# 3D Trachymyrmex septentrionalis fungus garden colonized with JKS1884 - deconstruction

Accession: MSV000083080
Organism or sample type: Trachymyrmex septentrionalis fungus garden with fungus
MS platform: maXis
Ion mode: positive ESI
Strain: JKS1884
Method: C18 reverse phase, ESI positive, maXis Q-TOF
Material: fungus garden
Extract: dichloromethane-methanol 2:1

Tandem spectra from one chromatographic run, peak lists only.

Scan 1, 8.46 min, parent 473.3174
106.050 = 5
134.102 = 2
172.090 = 2
193.056 = 2
249.065 = 28
251.045 = 3
296.288 = 3
305.097 = 2
305.130 = 48
306.133 = 12
361.190 = 100
362.196 = 22
363.200 = 4
417.253 = 16
418.259 = 3
455.353 = 2
470.482 = 2

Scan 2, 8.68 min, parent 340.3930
97.082 = 1
97.103 = 1
101.962 = 1
123.119 = 1
149.133 = 1
156.127 = 1
167.145 = 1
179.175 = 1
198.183 = 1
212.214 = 1
254.250 = 1
282.273 = 1
296.303 = 1
296.328 = 1
320.326 = 1
323.119 = 1
338.341 = 21
340.393 = 100

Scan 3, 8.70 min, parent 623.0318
287.946 = 4
289.942 = 7
290.929 = 5
331.954 = 13
351.959 = 9
373.966 = 5
393.970 = 22
413.975 = 12
415.973 = 13
455.988 = 19
457.983 = 6
475.993 = 21
477.989 = 36
540.006 = 100
541.008 = 11
558.016 = 29
620.708 = 32
623.032 = 90

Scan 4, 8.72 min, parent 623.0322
289.942 = 7
329.960 = 5
331.954 = 13
333.948 = 6
351.960 = 8
353.957 = 6
393.969 = 25
413.978 = 16
415.969 = 14
455.989 = 21
457.983 = 8
475.994 = 26
477.989 = 39
540.006 = 100
541.009 = 11
558.015 = 40
620.706 = 36
623.032 = 92

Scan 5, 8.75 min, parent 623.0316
289.944 = 5
331.952 = 10
351.960 = 10
353.955 = 6
373.965 = 5
393.971 = 22
413.977 = 15
415.973 = 14
455.987 = 17
457.985 = 7
475.994 = 22
477.989 = 42
540.007 = 98
541.008 = 13
558.018 = 30
559.018 = 5
620.705 = 33
623.033 = 100

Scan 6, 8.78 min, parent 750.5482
496.322 = 2
750.550 = 100

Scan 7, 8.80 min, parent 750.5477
155.100 = 1
184.073 = 1
315.191 = 1
320.252 = 2
354.405 = 1
439.251 = 1
483.334 = 1
496.320 = 1
525.360 = 1
565.379 = 2
566.395 = 1
619.456 = 1
635.457 = 2
653.472 = 2
747.505 = 2
747.562 = 1
748.499 = 1
750.548 = 100

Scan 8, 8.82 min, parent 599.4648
95.088 = 2
167.147 = 1
301.219 = 2
303.227 = 1
317.206 = 3
319.186 = 1
319.224 = 44
320.222 = 10
321.233 = 1
321.253 = 1
378.194 = 1
488.301 = 1
490.313 = 2
595.706 = 2
596.633 = 1
596.691 = 3
597.443 = 3
599.464 = 100

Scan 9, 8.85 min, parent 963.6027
165.131 = 3
219.171 = 2
220.219 = 2
240.151 = 2
337.278 = 5
338.273 = 3
351.258 = 2
491.362 = 2
605.562 = 2
618.526 = 2
683.359 = 12
684.364 = 9
686.487 = 2
747.499 = 2
882.606 = 2
960.213 = 2
961.684 = 2
963.607 = 100

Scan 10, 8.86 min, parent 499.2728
107.054 = 3
109.098 = 3
143.063 = 3
163.127 = 4
167.139 = 3
171.016 = 5
179.146 = 3
183.098 = 3
195.094 = 3
219.174 = 43
284.330 = 5
304.096 = 3
339.375 = 4
420.481 = 3
496.542 = 10
497.381 = 3
497.539 = 4
499.271 = 100

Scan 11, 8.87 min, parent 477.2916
105.068 = 5
133.069 = 6
145.103 = 20
146.100 = 8
149.065 = 6
152.072 = 5
159.116 = 8
177.013 = 7
193.089 = 6
201.171 = 8
253.043 = 100
254.048 = 13
271.054 = 9
284.334 = 8
309.106 = 44
310.111 = 11
365.165 = 22
366.181 = 8

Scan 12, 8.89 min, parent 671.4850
211.057 = 11
223.134 = 11
247.132 = 13
303.159 = 13
335.222 = 13
337.272 = 14
359.257 = 16
391.248 = 20
418.263 = 27
431.276 = 46
487.336 = 14
542.395 = 25
543.394 = 12
583.394 = 100
584.402 = 22
653.474 = 25
654.474 = 11
671.484 = 26

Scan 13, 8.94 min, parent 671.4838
121.104 = 10
161.134 = 10
207.100 = 11
209.112 = 6
247.130 = 7
263.123 = 6
264.146 = 7
333.201 = 8
337.269 = 10
391.249 = 10
445.295 = 6
541.355 = 6
543.364 = 100
544.367 = 29
545.368 = 6
575.496 = 12
669.467 = 6
671.486 = 18

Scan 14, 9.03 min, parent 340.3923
97.108 = 2
100.079 = 4
110.100 = 13
111.081 = 3
127.027 = 3
127.137 = 3
150.134 = 3
161.084 = 3
256.261 = 5
270.275 = 4
280.304 = 2
282.315 = 31
292.305 = 2
297.334 = 4
320.331 = 8
321.327 = 5
338.339 = 100
340.392 = 87

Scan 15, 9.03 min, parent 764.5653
133.097 = 4
163.112 = 6
163.148 = 4
173.135 = 4
184.077 = 6
185.079 = 4
237.110 = 4
277.212 = 4
337.268 = 4
504.344 = 4
575.511 = 5
577.515 = 7
578.532 = 5
597.438 = 5
599.463 = 3
761.546 = 5
761.618 = 5
764.564 = 100

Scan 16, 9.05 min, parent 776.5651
184.075 = 1
223.065 = 1
299.058 = 1
346.269 = 1
355.059 = 1
356.074 = 1
496.317 = 1
524.315 = 1
599.498 = 1
773.619 = 1
776.565 = 100

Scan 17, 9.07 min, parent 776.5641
107.086 = 4
165.121 = 3
184.072 = 18
186.093 = 2
259.233 = 3
269.189 = 2
284.164 = 3
298.088 = 3
299.057 = 5
319.213 = 2
352.077 = 3
355.074 = 5
359.039 = 7
596.510 = 3
605.287 = 3
614.507 = 6
645.341 = 3
776.566 = 100

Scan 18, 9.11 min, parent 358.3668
97.099 = 5
120.077 = 3
128.137 = 4
157.100 = 4
184.194 = 3
190.908 = 3
202.092 = 3
268.301 = 8
275.087 = 3
282.317 = 60
283.322 = 17
284.331 = 100
285.330 = 27
286.353 = 5
355.415 = 8
356.335 = 3
356.417 = 44

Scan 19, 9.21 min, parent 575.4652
96.090 = 11
108.091 = 12
133.100 = 11
162.133 = 12
190.126 = 14
270.316 = 46
275.236 = 15
282.291 = 23
284.249 = 14
319.223 = 32
323.333 = 14
326.377 = 24
395.253 = 13
488.446 = 13
572.455 = 20
573.450 = 42
573.492 = 18
575.463 = 100

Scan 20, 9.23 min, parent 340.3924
100.066 = 3
112.086 = 2
156.143 = 2
163.036 = 2
176.152 = 2
177.163 = 2
234.234 = 3
280.132 = 2
308.172 = 2
322.345 = 3
338.340 = 39
340.393 = 100

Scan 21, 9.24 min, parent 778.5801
184.072 = 1
348.288 = 1
496.319 = 1
497.330 = 1
598.511 = 1
707.630 = 1
708.629 = 1
778.578 = 100

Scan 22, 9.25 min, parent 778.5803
184.072 = 1
348.290 = 1
496.331 = 1
598.513 = 1
706.632 = 1
707.638 = 1
778.580 = 100

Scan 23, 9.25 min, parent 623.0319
289.944 = 8
329.959 = 6
331.953 = 15
351.958 = 11
393.970 = 30
395.966 = 7
413.976 = 17
415.970 = 14
455.987 = 25
457.983 = 7
475.992 = 28
477.989 = 38
540.007 = 100
541.009 = 13
558.016 = 39
559.018 = 6
620.705 = 66
623.031 = 96

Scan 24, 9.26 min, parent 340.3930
100.080 = 3
114.088 = 3
135.116 = 4
145.100 = 2
180.184 = 4
186.997 = 3
239.254 = 3
278.265 = 3
292.151 = 3
303.300 = 3
306.998 = 2
322.339 = 3
338.341 = 33
340.392 = 100

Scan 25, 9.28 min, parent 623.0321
269.938 = 6
287.948 = 6
289.944 = 7
331.951 = 11
351.958 = 8
353.957 = 7
393.969 = 19
413.977 = 16
415.974 = 14
455.986 = 17
457.982 = 5
475.992 = 23
477.988 = 33
540.006 = 100
541.011 = 13
558.016 = 26
620.706 = 63
623.031 = 87

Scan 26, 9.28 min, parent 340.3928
95.086 = 3
97.065 = 3
97.087 = 4
109.107 = 3
112.109 = 3
134.072 = 4
137.099 = 2
163.028 = 3
168.178 = 2
239.023 = 3
294.328 = 3
304.327 = 2
320.324 = 3
323.372 = 3
338.344 = 29
340.391 = 100

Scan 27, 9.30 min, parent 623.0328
247.936 = 6
289.944 = 6
290.928 = 5
331.956 = 11
351.964 = 9
393.969 = 24
413.979 = 15
415.971 = 15
455.986 = 19
457.981 = 8
475.993 = 21
477.989 = 31
478.987 = 6
540.006 = 98
541.008 = 9
558.018 = 36
620.707 = 81
623.034 = 100

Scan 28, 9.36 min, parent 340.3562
95.087 = 1
96.090 = 1
97.102 = 2
98.099 = 3
109.102 = 1
111.118 = 1
112.117 = 1
126.127 = 1
210.219 = 1
266.283 = 1
270.275 = 1
280.296 = 1
294.310 = 1
295.322 = 1
322.345 = 14
323.348 = 4
338.339 = 1
340.355 = 100

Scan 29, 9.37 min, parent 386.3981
282.313 = 79
283.317 = 11
284.330 = 88
285.333 = 11
286.343 = 2
296.327 = 4
298.313 = 2
300.326 = 100
301.328 = 24
302.320 = 2
338.381 = 5
368.388 = 21
369.391 = 5
384.403 = 2
384.439 = 3

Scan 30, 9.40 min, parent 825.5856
195.097 = 27
491.371 = 13
513.355 = 28
514.356 = 13
545.345 = 11
572.374 = 16
585.368 = 12
656.453 = 10
685.460 = 9
686.481 = 10
696.490 = 12
709.500 = 10
737.494 = 100
738.504 = 53
739.508 = 16
807.570 = 22
808.582 = 10
825.588 = 45

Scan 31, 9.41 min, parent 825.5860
293.133 = 13
335.218 = 17
461.251 = 12
491.371 = 12
513.356 = 24
514.359 = 14
529.350 = 12
545.338 = 18
572.367 = 15
585.378 = 15
696.491 = 13
697.491 = 16
737.496 = 100
738.504 = 30
739.512 = 16
807.574 = 26
808.572 = 15
825.589 = 33

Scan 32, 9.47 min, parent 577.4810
133.106 = 10
135.080 = 9
165.132 = 9
239.245 = 10
268.299 = 10
270.317 = 18
295.300 = 12
296.311 = 9
300.327 = 31
310.335 = 9
312.360 = 9
317.203 = 9
321.236 = 36
326.386 = 12
352.400 = 13
562.628 = 15
575.398 = 9
577.479 = 100

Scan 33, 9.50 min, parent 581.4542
239.234 = 10
282.278 = 13
282.319 = 9
284.331 = 8
295.297 = 7
296.331 = 18
300.323 = 24
301.213 = 100
301.331 = 7
302.217 = 23
303.228 = 30
304.236 = 6
324.355 = 20
352.388 = 13
578.502 = 11
578.654 = 76
579.520 = 24
579.657 = 65

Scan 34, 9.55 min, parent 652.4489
383.140 = 10
384.138 = 3
439.202 = 38
440.205 = 14
495.267 = 100
496.269 = 31
497.277 = 4
551.328 = 56
552.330 = 10
553.330 = 6
593.688 = 5
607.391 = 27
608.391 = 11
609.398 = 4
648.731 = 17
649.748 = 35
650.675 = 7
650.739 = 10

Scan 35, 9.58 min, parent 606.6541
95.087 = 3
109.105 = 3
195.097 = 3
267.272 = 12
282.278 = 4
296.332 = 8
323.191 = 13
323.330 = 7
325.213 = 5
326.217 = 4
352.401 = 12
353.393 = 5
356.391 = 3
439.197 = 4
495.263 = 3
590.651 = 4
604.663 = 8
606.656 = 100

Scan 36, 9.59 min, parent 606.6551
109.104 = 3
123.117 = 3
267.267 = 11
282.312 = 4
284.329 = 10
296.327 = 9
323.332 = 14
325.209 = 4
326.210 = 6
326.373 = 5
328.348 = 4
340.393 = 5
352.391 = 9
353.384 = 4
590.649 = 4
603.468 = 3
604.659 = 4
606.658 = 100

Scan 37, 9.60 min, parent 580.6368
239.239 = 8
270.316 = 4
282.273 = 8
282.316 = 11
284.331 = 8
295.299 = 4
296.326 = 11
298.315 = 5
300.324 = 22
301.213 = 12
301.322 = 8
324.361 = 12
352.384 = 5
562.628 = 5
563.632 = 6
577.659 = 5
578.644 = 100
580.637 = 82

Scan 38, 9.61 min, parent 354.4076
98.098 = 1
200.207 = 1
224.224 = 1
239.110 = 1
254.282 = 1
311.314 = 1
313.866 = 1
326.677 = 1
336.364 = 3
352.369 = 1
354.408 = 100

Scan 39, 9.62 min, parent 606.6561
267.267 = 6
270.310 = 2
292.273 = 2
296.328 = 9
300.330 = 3
323.203 = 3
323.328 = 11
325.329 = 3
340.387 = 3
352.321 = 3
352.395 = 6
353.399 = 2
394.393 = 2
519.353 = 2
590.663 = 2
604.647 = 4
604.692 = 5
606.655 = 100

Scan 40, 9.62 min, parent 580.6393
262.253 = 12
276.270 = 9
282.283 = 10
283.321 = 5
286.347 = 5
296.337 = 12
298.310 = 5
300.325 = 35
324.359 = 10
326.374 = 6
338.373 = 6
352.394 = 7
562.599 = 10
562.626 = 8
577.640 = 5
578.545 = 6
578.641 = 100
580.639 = 66

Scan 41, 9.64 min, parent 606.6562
113.133 = 3
123.036 = 3
198.197 = 3
267.268 = 7
281.239 = 3
282.315 = 5
296.332 = 7
298.349 = 3
300.335 = 5
323.331 = 8
340.400 = 3
352.386 = 10
478.511 = 3
590.661 = 6
591.649 = 4
604.638 = 8
604.687 = 3
606.655 = 100

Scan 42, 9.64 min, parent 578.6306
135.118 = 5
137.136 = 4
262.250 = 11
268.299 = 4
270.319 = 5
282.313 = 6
295.294 = 4
296.330 = 7
300.326 = 20
301.327 = 4
324.360 = 12
326.386 = 5
354.380 = 5
420.409 = 4
562.624 = 6
575.425 = 5
576.647 = 9
578.627 = 100

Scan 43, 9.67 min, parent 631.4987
324.203 = 2
342.223 = 2
362.194 = 2
418.249 = 16
419.255 = 6
474.312 = 100
475.313 = 32
476.321 = 4
530.374 = 62
531.380 = 28
532.373 = 6
586.437 = 38
587.442 = 14
588.442 = 2
631.498 = 4

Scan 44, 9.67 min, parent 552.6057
267.269 = 15
268.275 = 5
272.298 = 8
282.315 = 5
284.330 = 10
296.332 = 70
297.333 = 12
298.344 = 8
300.324 = 10
301.329 = 5
338.369 = 6
340.390 = 6
356.390 = 47
357.394 = 7
534.599 = 9
535.609 = 4
550.622 = 100
552.604 = 76

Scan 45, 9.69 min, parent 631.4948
111.124 = 5
149.135 = 5
299.028 = 4
324.208 = 6
362.188 = 7
418.251 = 28
419.238 = 9
474.311 = 100
475.312 = 49
476.321 = 16
530.373 = 62
531.375 = 21
532.377 = 7
586.389 = 11
586.440 = 38
587.442 = 18
588.458 = 5
629.550 = 6

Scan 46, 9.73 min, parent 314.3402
100.116 = 3
111.119 = 3
128.149 = 3
142.160 = 4
170.192 = 2
184.204 = 3
226.251 = 10
227.259 = 3
240.264 = 3
244.262 = 9
254.283 = 10
268.302 = 8
281.266 = 3
282.313 = 100
283.320 = 18
312.357 = 2
314.341 = 22

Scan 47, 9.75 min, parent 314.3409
100.112 = 3
156.174 = 4
170.193 = 3
184.205 = 3
198.220 = 3
212.234 = 6
213.244 = 3
226.251 = 13
244.260 = 6
245.258 = 2
254.286 = 4
268.291 = 6
282.313 = 100
283.317 = 22
284.318 = 3
312.362 = 4
314.340 = 15

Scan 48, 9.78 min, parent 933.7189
335.220 = 29
485.360 = 28
565.377 = 14
613.465 = 14
621.488 = 17
653.481 = 24
654.473 = 14
693.494 = 18
763.594 = 13
793.584 = 18
803.620 = 15
804.609 = 22
845.631 = 100
846.629 = 70
915.695 = 30
916.708 = 21
917.734 = 15
933.723 = 71

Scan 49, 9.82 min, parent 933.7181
485.352 = 16
565.379 = 16
653.465 = 30
654.469 = 16
680.484 = 22
764.590 = 20
803.567 = 25
803.624 = 21
804.636 = 16
845.614 = 100
846.636 = 41
847.619 = 18
915.677 = 31
916.711 = 31
930.214 = 29
931.217 = 26
932.192 = 33
933.705 = 64

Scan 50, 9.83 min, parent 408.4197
100.076 = 24
125.090 = 7
138.130 = 11
157.105 = 6
194.087 = 6
242.114 = 6
269.121 = 5
270.302 = 6
284.333 = 12
292.308 = 6
293.042 = 6
311.350 = 6
336.370 = 6
352.181 = 6
366.409 = 7
379.420 = 6
406.368 = 9
408.417 = 100

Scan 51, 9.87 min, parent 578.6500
152.154 = 3
174.189 = 3
237.114 = 3
266.111 = 3
268.294 = 4
270.319 = 8
284.332 = 8
296.323 = 4
298.315 = 4
300.322 = 36
301.326 = 3
323.191 = 12
324.357 = 8
352.393 = 6
353.393 = 4
563.618 = 4
576.639 = 14
578.647 = 100

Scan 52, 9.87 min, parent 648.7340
139.107 = 6
174.100 = 4
292.122 = 4
301.206 = 8
302.192 = 4
306.214 = 3
323.186 = 4
323.335 = 4
324.196 = 4
338.304 = 4
340.391 = 15
352.358 = 4
487.423 = 4
585.990 = 3
592.665 = 8
593.669 = 5
646.718 = 18
648.734 = 100

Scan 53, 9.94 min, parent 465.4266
183.174 = 3
195.098 = 2
256.298 = 2
282.306 = 3
293.168 = 2
298.321 = 2
300.066 = 2
314.339 = 2
338.375 = 7
340.386 = 4
356.381 = 7
382.408 = 2
406.233 = 2
465.425 = 100

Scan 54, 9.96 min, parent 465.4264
116.071 = 1
117.075 = 2
170.197 = 1
172.213 = 2
183.174 = 2
189.003 = 2
222.112 = 1
242.282 = 2
257.306 = 2
338.376 = 3
356.403 = 2
465.426 = 100

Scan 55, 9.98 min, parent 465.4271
160.057 = 2
202.111 = 2
210.214 = 3
211.209 = 2
267.272 = 2
284.325 = 2
296.160 = 3
297.239 = 4
297.329 = 2
312.359 = 2
338.372 = 6
340.390 = 6
356.365 = 2
360.225 = 3
401.293 = 2
465.427 = 100

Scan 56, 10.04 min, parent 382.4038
97.106 = 6
98.987 = 7
109.068 = 5
156.067 = 7
321.145 = 7
326.337 = 6
339.386 = 6
340.389 = 6
364.395 = 14
379.399 = 8
380.379 = 8
380.420 = 33
382.404 = 100

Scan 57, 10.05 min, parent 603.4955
197.083 = 1
267.271 = 1
310.339 = 1
323.192 = 1
323.332 = 2
326.375 = 1
435.311 = 1
473.331 = 1
601.541 = 1
601.562 = 1
603.496 = 100

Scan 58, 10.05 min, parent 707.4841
188.107 = 4
286.142 = 5
301.328 = 4
323.172 = 4
337.273 = 8
359.259 = 4
434.283 = 4
493.258 = 7
495.274 = 8
549.313 = 4
551.334 = 10
605.371 = 5
606.377 = 6
607.396 = 9
608.406 = 5
639.494 = 100
640.493 = 45
641.496 = 12

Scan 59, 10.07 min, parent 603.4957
121.106 = 1
267.259 = 1
323.333 = 1
435.310 = 2
601.539 = 1
603.495 = 100

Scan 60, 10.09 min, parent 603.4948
123.048 = 1
128.106 = 1
233.123 = 1
279.088 = 1
323.318 = 1
323.346 = 1
340.388 = 1
341.409 = 1
379.232 = 1
435.305 = 1
436.313 = 1
585.376 = 1
601.426 = 1
601.477 = 1
601.547 = 1
603.496 = 100

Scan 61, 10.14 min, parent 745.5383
142.950 = 6
247.128 = 11
317.208 = 10
335.216 = 17
336.225 = 7
433.306 = 100
434.313 = 33
435.321 = 12
465.279 = 7
492.313 = 14
505.333 = 8
519.338 = 7
613.471 = 6
617.404 = 8
657.445 = 29
658.452 = 15
743.468 = 10
745.540 = 26

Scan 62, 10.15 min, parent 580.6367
239.238 = 5
268.294 = 9
270.307 = 5
282.276 = 5
282.318 = 7
284.297 = 5
284.330 = 5
296.330 = 6
300.324 = 38
301.332 = 7
323.333 = 5
324.362 = 11
352.391 = 6
356.394 = 8
562.616 = 6
577.642 = 8
578.653 = 100
580.640 = 58

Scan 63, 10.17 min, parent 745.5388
207.101 = 9
307.143 = 7
335.226 = 14
433.307 = 100
434.310 = 33
435.317 = 11
436.333 = 12
492.316 = 23
493.324 = 11
505.336 = 9
506.329 = 16
529.455 = 7
616.443 = 23
617.439 = 14
659.459 = 8
727.545 = 9
743.459 = 16
745.529 = 16

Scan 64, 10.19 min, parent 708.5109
383.140 = 3
439.202 = 17
440.205 = 4
495.265 = 88
496.268 = 26
497.270 = 5
551.328 = 100
552.331 = 34
553.333 = 6
607.390 = 80
608.394 = 33
609.395 = 7
663.451 = 50
664.456 = 22
665.457 = 5

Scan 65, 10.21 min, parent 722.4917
439.203 = 10
495.264 = 42
496.268 = 11
497.270 = 2
551.326 = 41
552.333 = 13
553.333 = 3
607.390 = 29
608.395 = 12
609.396 = 2
663.454 = 14
664.455 = 6
685.435 = 100
686.436 = 6

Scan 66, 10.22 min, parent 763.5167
97.077 = 8
101.072 = 100
101.098 = 3
102.077 = 10
102.130 = 73
103.131 = 7
341.243 = 2
439.202 = 3
466.354 = 2
551.317 = 5
663.458 = 2
725.362 = 2

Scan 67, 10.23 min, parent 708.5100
383.135 = 3
439.202 = 17
440.206 = 5
495.264 = 88
496.269 = 27
497.272 = 5
551.326 = 100
552.331 = 32
553.334 = 8
607.389 = 77
608.392 = 32
609.394 = 7
663.452 = 46
664.456 = 22
665.458 = 6

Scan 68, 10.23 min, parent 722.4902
439.202 = 6
495.265 = 33
496.266 = 9
497.274 = 2
551.326 = 30
552.332 = 11
553.333 = 3
607.390 = 23
608.395 = 10
609.396 = 2
663.453 = 11
664.455 = 4
685.435 = 100
686.439 = 6

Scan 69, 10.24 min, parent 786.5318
122.098 = 6
123.093 = 14
124.088 = 100
125.083 = 15
126.091 = 2
439.200 = 5
495.269 = 15
496.270 = 6
551.331 = 13
552.332 = 4
607.391 = 11
608.399 = 5
663.452 = 5
664.461 = 4

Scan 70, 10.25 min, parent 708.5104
383.140 = 3
439.202 = 19
440.205 = 5
495.265 = 100
496.268 = 29
497.270 = 5
551.327 = 97
552.330 = 36
553.336 = 7
607.390 = 75
608.393 = 31
609.397 = 8
663.453 = 49
664.458 = 20
665.458 = 5

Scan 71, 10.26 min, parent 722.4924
439.202 = 2
495.266 = 13
496.266 = 4
551.330 = 13
552.331 = 5
607.389 = 9
608.394 = 4
663.454 = 5
685.436 = 100
686.438 = 4

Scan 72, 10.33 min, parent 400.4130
124.087 = 5
187.146 = 5
268.298 = 6
282.313 = 100
283.319 = 23
284.324 = 23
285.332 = 6
300.323 = 23
303.148 = 7
341.265 = 6
344.349 = 52
345.359 = 7
355.958 = 5

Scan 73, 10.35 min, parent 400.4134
121.104 = 6
131.024 = 5
170.186 = 4
226.258 = 6
282.316 = 100
283.317 = 13
284.328 = 14
296.319 = 4
300.329 = 5
314.220 = 5
314.347 = 7
344.348 = 29
345.353 = 10
368.383 = 10

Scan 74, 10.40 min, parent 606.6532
267.262 = 6
268.276 = 4
272.303 = 4
285.337 = 3
296.299 = 3
296.328 = 4
297.335 = 4
319.149 = 3
323.333 = 11
324.329 = 4
327.221 = 9
328.341 = 4
352.346 = 3
352.391 = 9
370.370 = 8
590.657 = 3
604.685 = 5
606.656 = 100
